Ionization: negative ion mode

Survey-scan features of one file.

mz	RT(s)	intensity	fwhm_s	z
102.930	794	2.5e1	7	-
518.951	794	2.3e1	9	-
320.740	794	1.5e1	12	-
174.854	795	2.4e1	13	-
344.853	795	1.8e1	9	-
640.679	795	1.3e1	10	-
532.691	795	9.1e0	10	-
186.928	795	6.1e0	6	-
206.865	797	9.8e0	19	-
340.852	798	2.7e1	13	-
593.150	798	1.9e1	8	-
486.265	798	1.8e1	9	-
145.891	798	1.6e1	8	-
134.888	798	1.5e1	16	-
184.897	798	1.1e1	9	-
492.765	798	1.1e1	7	-
161.890	799	3.3e1	14	-
102.958	799	1.7e1	11	-
240.855	800	2.4e1	45	-
490.773	800	2.1e1	5	-
418.780	800	1.0e1	8	-
496.711	800	8.1e0	9	-
174.857	801	3.8e1	55	-
198.894	801	1.7e1	6	-
118.920	801	1.5e1	7	-
564.700	801	9.1e0	9	-
188.879	801	8.1e0	18	-
178.938	801	6.1e0	9	-
198.889	802	2.0e1	9	-
144.879	802	1.7e1	9	-
488.772	802	1.2e1	11	-
146.920	803	1.8e1	22	-
174.890	803	1.8e1	18	-
142.885	803	1.7e1	10	-
134.888	803	1.5e1	16	-
771.575	803	8.1e0	11	-
113.923	804	1.3e1	7	-
208.867	804	9.3e0	6	-
127.924	804	9.1e0	16	-
167.967	805	9.1e0	6	-
220.820	806	1.1e1	11	-
311.159	807	2.1e1	19	-
134.891	807	1.5e1	11	-
136.888	807	1.3e1	7	-
325.176	808	9.1e0	10	-
160.924	808	7.1e0	8	-
145.962	808	4.1e0	6	-
485.266	809	3.7e1	9	-
832.484	809	1.1e1	9	-
163.891	809	1.1e1	10	-
246.809	809	5.2e0	7	-
531.704	810	1.3e1	10	-
180.933	810	1.3e1	16	-
446.728	810	1.1e1	8	-
182.930	810	9.8e0	12	-
300.800	810	7.6e0	6	-
106.925	810	4.1e0	7	-
102.962	811	1.8e1	68	-
548.655	811	7.1e0	9	-
101.930	812	1.4e1	14	-
145.897	812	1.3e1	26	-
241.857	812	7.1e0	5	-
486.274	812	6.8e0	8	-
156.890	813	3.6e1	59	-
741.452	813	3.5e1	42	-
142.883	813	1.8e1	16	-
175.862	813	1.3e1	14	-
181.887	813	6.1e0	9	-
117.924	814	3.0e1	22	-
638.691	814	8.1e0	7	-
176.852	816	2.7e1	31	-
114.933	816	1.2e1	14	-
113.921	816	1.0e1	8	-
420.780	816	8.1e0	20	-
183.009	816	6.5e0	6	-
158.888	817	3.7e1	51	-
340.848	817	3.3e1	43	-
201.885	817	2.7e1	24	-
140.894	817	1.5e1	27	-
494.753	817	1.0e1	12	-
638.679	818	1.3e1	11	-
167.964	818	1.0e1	12	-
254.833	818	6.9e0	11	-
146.894	819	2.5e1	16	-
831.488	820	2.6e1	37	-
104.926	820	1.1e1	10	-
204.877	820	1.0e1	9	-
180.936	821	1.6e1	11	-
198.888	822	2.1e1	9	-
176.886	822	1.3e1	11	-
490.755	822	1.2e1	9	-
224.821	822	9.1e0	8	-
125.924	823	8.1e0	9	-
189.843	823	6.1e0	8	-
342.836	825	2.3e1	10	-
270.857	825	1.9e1	12	-
429.796	825	1.4e1	23	-
260.809	825	1.2e1	6	-
594.141	825	1.0e1	5	-
166.876	825	8.3e0	5	-
184.887	826	1.4e1	29	-
346.830	826	1.1e1	12	-
192.926	826	1.0e1	10	-
102.932	827	3.0e1	73	-
319.740	827	6.1e0	8	-
161.890	828	3.2e1	10	-
316.858	828	8.8e0	5	-
202.887	829	3.9e1	35	-
244.846	829	2.1e1	20	-
143.895	829	1.7e1	15	-
126.899	829	1.2e1	15	-
136.893	829	1.1e1	11	-
353.188	829	1.0e1	9	-
637.150	829	5.1e0	7	-
164.889	830	3.4e1	7	-
174.858	830	3.4e1	29	-
140.893	830	1.2e1	13	-
713.167	830	8.1e0	11	-
240.858	833	2.0e1	9	-
142.887	833	1.5e1	7	-
310.778	833	9.1e0	9	-
577.165	833	5.1e0	6	-
123.965	834	1.1e1	21	-
127.922	834	9.1e0	18	-
134.891	835	1.8e1	20	-
101.928	835	1.3e1	20	-
137.004	835	1.2e1	37	-
259.809	835	1.2e1	6	-
187.879	836	1.0e1	9	-
206.874	836	1.0e1	5	-
741.446	837	3.9e1	21	-
300.865	837	1.0e1	13	-
104.924	838	9.1e0	4	-
237.866	838	7.1e0	8	-
238.859	840	1.3e1	8	-
485.267	841	2.5e1	28	-
167.965	841	1.4e1	18	-
114.933	841	1.0e1	12	-
342.843	843	1.8e1	10	-
713.153	843	9.1e0	5	-
241.855	843	6.7e0	4	-
161.890	844	3.5e1	6	-
140.894	844	1.3e1	24	-
418.775	844	1.1e1	10	-
429.271	844	1.0e1	7	-
142.892	844	1.0e1	6	-
296.860	844	7.1e0	7	-
564.702	845	1.5e1	8	-
102.961	845	1.4e1	18	-
113.921	845	8.8e0	6	-
316.851	845	6.1e0	8	-
242.808	845	5.5e0	9	-
201.884	847	3.0e1	21	-
118.919	847	1.9e1	5	-
144.920	847	1.6e1	10	-
136.889	847	1.1e1	12	-
101.963	848	2.3e1	37	-
140.896	848	1.3e1	10	-
743.466	849	2.2e1	24	1
344.843	849	1.7e1	7	-
340.855	850	2.2e1	12	-
240.854	850	2.1e1	11	-
593.139	852	2.5e1	31	-
485.260	852	2.1e1	6	-
104.926	852	1.1e1	9	-
143.896	852	9.4e0	8	-
158.935	852	8.1e0	7	-
160.931	853	2.0e1	9	-
145.891	853	1.1e1	14	-
117.923	854	2.8e1	36	-
178.939	854	1.1e1	32	-
127.919	854	6.1e0	7	-
831.471	855	2.6e1	15	-
146.893	855	2.0e1	26	-
202.886	856	2.6e1	9	-
182.927	857	1.3e1	23	-
238.861	857	1.3e1	5	-
143.892	857	1.1e1	5	-
202.889	858	3.2e1	17	-
180.936	858	2.5e1	15	-
198.889	858	2.5e1	31	-
176.854	858	2.4e1	21	-
174.857	859	2.7e1	16	-
713.167	859	2.4e1	7	-
144.881	859	1.9e1	5	-
136.886	860	1.3e1	17	-
340.848	861	2.6e1	9	-
742.461	861	2.1e1	7	-
127.926	861	9.1e0	12	-
226.822	861	7.1e0	10	-
741.443	862	3.6e1	11	-
244.852	863	2.0e1	18	-
320.738	863	1.0e1	8	-
143.895	864	9.4e0	5	-
114.931	865	1.0e1	5	-
189.847	865	5.1e0	6	-
832.504	867	1.6e1	7	-
293.169	868	1.1e1	7	-
202.885	870	2.1e1	6	-
125.925	870	9.1e0	14	-
